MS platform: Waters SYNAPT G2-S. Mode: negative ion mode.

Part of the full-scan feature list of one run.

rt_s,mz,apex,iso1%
1017,918.774,4.9e2,-
1017,298.884,4.1e2,-
1020,715.421,1.2e3,-
1020,128.939,6.2e2,-
1020,990.821,6.1e2,-
1020,980.793,3.9e2,-
1020,341.198,3.8e2,-
1023,919.636,3.0e3,-
1023,932.788,9.5e2,63
1023,431.170,5.7e2,-
1023,979.595,4.9e2,-
1023,295.179,4.9e2,-
1026,236.911,1.8e3,-
1026,978.824,8.2e2,-
1026,1004.835,6.1e2,-
1026,873.635,5.8e2,73
1026,194.088,5.5e2,-
1026,143.997,4.3e2,-
1029,946.801,6.6e2,-
1033,239.131,5.3e2,-
1033,992.835,5.3e2,-
1033,989.710,5.0e2,-
1036,666.015,4.4e2,-
1036,1018.849,4.3e2,-
1036,310.144,4.0e2,-
1036,269.176,3.9e2,-
1039,960.815,1.2e3,-
1039,129.986,5.8e2,-
1039,659.359,4.2e2,-
1039,1061.739,4.0e2,-
1042,242.084,5.1e2,-
1042,297.017,4.9e2,-
1042,1005.838,4.7e2,-
1042,220.969,3.9e2,-
1042,1007.853,3.7e2,-
1046,152.987,8.3e2,-
1046,974.830,5.1e2,-
1046,356.151,4.4e2,-
1049,381.219,5.7e2,-
1049,349.195,5.1e2,-
1049,195.145,5.0e2,-
1052,988.843,8.8e2,-
1052,270.208,5.5e2,-
1052,146.993,4.1e2,-
1052,431.176,4.1e2,-
1055,279.161,8.3e2,-
1055,1034.876,6.6e2,-
1055,93.046,6.1e2,-
1055,311.219,6.0e2,-
1055,1032.862,5.5e2,-
1055,207.109,4.2e2,-
1055,485.324,3.7e2,-
1058,1060.739,8.0e2,-
1058,101.945,6.5e2,-
1061,1048.890,5.9e2,-
1061,505.309,4.7e2,-
1061,507.120,4.1e2,-
1061,1046.871,4.0e2,-
1061,421.210,3.8e2,-
1065,381.362,4.6e2,-
1065,208.992,4.2e2,-
1065,367.348,3.9e2,-
1065,1064.881,3.8e2,-
1065,215.169,3.8e2,-
1068,1062.907,7.1e2,88
1068,180.997,6.3e2,-
1068,1052.877,4.6e2,-
1071,344.128,7.0e2,-
1071,988.707,4.3e2,-
1071,341.134,3.8e2,-
1075,309.167,4.9e3,-
1075,1059.737,8.8e2,-
1075,269.212,8.4e2,-
1075,311.180,7.4e2,-
1075,295.225,6.6e2,-
1078,237.081,4.8e2,-
1078,230.903,4.4e2,-
1078,267.124,4.1e2,-
1081,713.422,2.7e3,41
1081,839.418,6.4e2,-
1084,335.217,8.1e2,-
1084,681.483,4.2e2,-
1087,195.072,7.1e2,-
1087,788.915,6.8e2,-
1087,267.196,4.6e2,-
1087,503.294,4.0e2,-
1090,166.107,7.8e2,-
1090,515.303,6.8e2,-
1090,377.149,3.7e2,-
1093,1101.778,1.3e3,83
1096,230.990,4.8e2,-
1096,425.241,4.2e2,-
1100,242.178,2.0e3,-
1100,297.240,1.2e3,-
1100,207.073,5.3e2,-
1100,411.306,4.1e2,-
1104,343.205,6.4e2,-
1104,209.086,4.3e2,-
1107,940.564,6.1e2,-
1107,695.498,5.7e2,-
